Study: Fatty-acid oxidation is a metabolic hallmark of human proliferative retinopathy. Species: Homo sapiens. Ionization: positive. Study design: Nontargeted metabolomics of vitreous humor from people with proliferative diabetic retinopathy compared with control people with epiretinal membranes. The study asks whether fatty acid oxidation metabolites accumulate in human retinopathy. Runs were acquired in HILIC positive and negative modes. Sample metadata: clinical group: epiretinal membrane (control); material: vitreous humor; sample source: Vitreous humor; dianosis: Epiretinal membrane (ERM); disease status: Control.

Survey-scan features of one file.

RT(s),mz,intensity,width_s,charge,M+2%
197,368.083,1.2e6,4,1,-
197,318.136,8.6e4,10,-,-
197,128.131,8.2e4,20,-,-
197,90.055,7.6e4,13,-,-
198,384.077,4.4e5,3,-,-
198,130.050,3.0e5,16,-,-
198,542.099,2.6e5,4,-,-
198,174.137,1.9e5,19,-,-
198,245.129,8.0e4,16,-,-
198,197.067,7.0e4,15,-,-
198,299.269,7.5e4,18,-,-
199,366.067,1.1e6,3,1,-
199,540.083,2.4e5,4,-,-
199,348.056,1.2e5,5,-,-
200,130.086,6.6e5,14,1,-
201,112.018,1.7e5,41,-,-
202,182.075,3.9e5,14,1,-
202,123.080,1.2e5,9,-,-
202,182.069,7.7e4,13,-,-
203,368.083,5.8e5,2,-,-
203,366.067,5.5e5,2,-,-
203,384.077,2.4e5,2,-,-
203,142.025,1.2e5,63,-,-
203,243.207,9.3e4,15,-,-
203,153.003,8.7e4,5,-,-
204,98.060,1.0e5,17,-,-
204,139.988,2.5e5,49,-,-
204,167.056,2.4e5,15,-,-
205,85.076,1.2e5,3,-,-
206,195.032,8.0e4,40,-,-
206,111.020,4.5e5,43,-,-
206,229.191,7.7e4,15,-,-
209,143.959,1.3e5,41,-,-
209,184.986,4.8e5,50,-,-
210,366.067,3.2e5,2,-,-
210,368.083,2.9e5,3,-,-
211,208.064,2.7e5,13,1,-
211,123.080,1.0e5,3,-,-
211,150.068,6.6e5,136,-,-
211,144.066,2.7e5,14,-,-
211,152.065,2.1e5,132,-,-
211,238.107,1.6e5,14,-,-
211,140.996,1.4e5,48,-,-
211,192.102,8.0e4,14,-,-
211,214.084,7.7e4,15,-,-
212,266.104,2.0e5,18,-,-
212,186.981,1.9e5,48,-,-
212,85.076,1.8e5,4,-,-
212,254.102,1.6e5,16,-,-
212,141.983,9.2e4,43,-,-
212,190.053,6.9e4,12,-,-
212,70.040,8.9e4,12,-,-
212,153.003,6.8e4,4,-,-
213,123.080,1.1e5,4,-,-
214,146.081,1.6e5,15,-,-
215,512.416,8.8e4,22,-,-
215,86.060,5.2e5,16,-,-
215,399.022,1.0e5,22,-,-
217,74.060,9.2e5,13,1,-
218,197.989,5.3e5,66,-,-
218,159.051,7.2e4,17,-,-
219,366.067,1.9e5,2,-,-
219,172.097,1.1e5,17,-,-
221,307.100,1.5e5,8,-,-
221,197.129,4.7e5,13,1,-
221,229.082,3.9e5,18,-,-
221,211.071,2.3e5,17,-,-
221,123.080,2.0e5,8,-,-
221,345.110,1.0e5,16,-,-
222,157.061,1.6e5,17,-,-
222,228.983,1.6e5,51,-,-
222,263.076,1.5e5,24,-,-
222,308.109,6.2e5,4,-,-
222,307.102,3.0e5,6,-,-
222,217.988,6.8e4,45,-,-
223,133.050,3.2e5,18,-,-
223,156.077,1.3e5,17,-,-
223,174.957,1.1e5,49,-,-
223,496.421,8.9e4,27,-,-
223,269.075,7.8e4,13,-,-
223,181.061,7.7e4,17,-,-
224,200.988,4.4e5,65,-,-
224,301.004,3.6e5,57,-,-
224,167.056,3.0e5,13,-,-
224,248.096,1.5e5,18,-,-
224,482.405,1.6e5,46,1,-
224,420.332,8.1e4,62,-,-
224,129.066,8.1e4,14,-,-
225,366.067,5.2e5,2,-,-
225,368.082,3.2e5,2,-,-
225,289.101,1.0e5,10,-,-
225,174.973,7.2e4,43,-,-
225,169.122,1.1e5,20,-,-
226,76.776,1.4e5,11,-,-
226,123.080,1.1e5,11,-,-
226,214.084,7.9e4,17,-,-
226,238.079,4.0e5,11,-,-
227,307.121,3.8e5,11,1,105
227,308.109,8.9e5,7,1,-
227,137.046,8.4e4,13,-,-
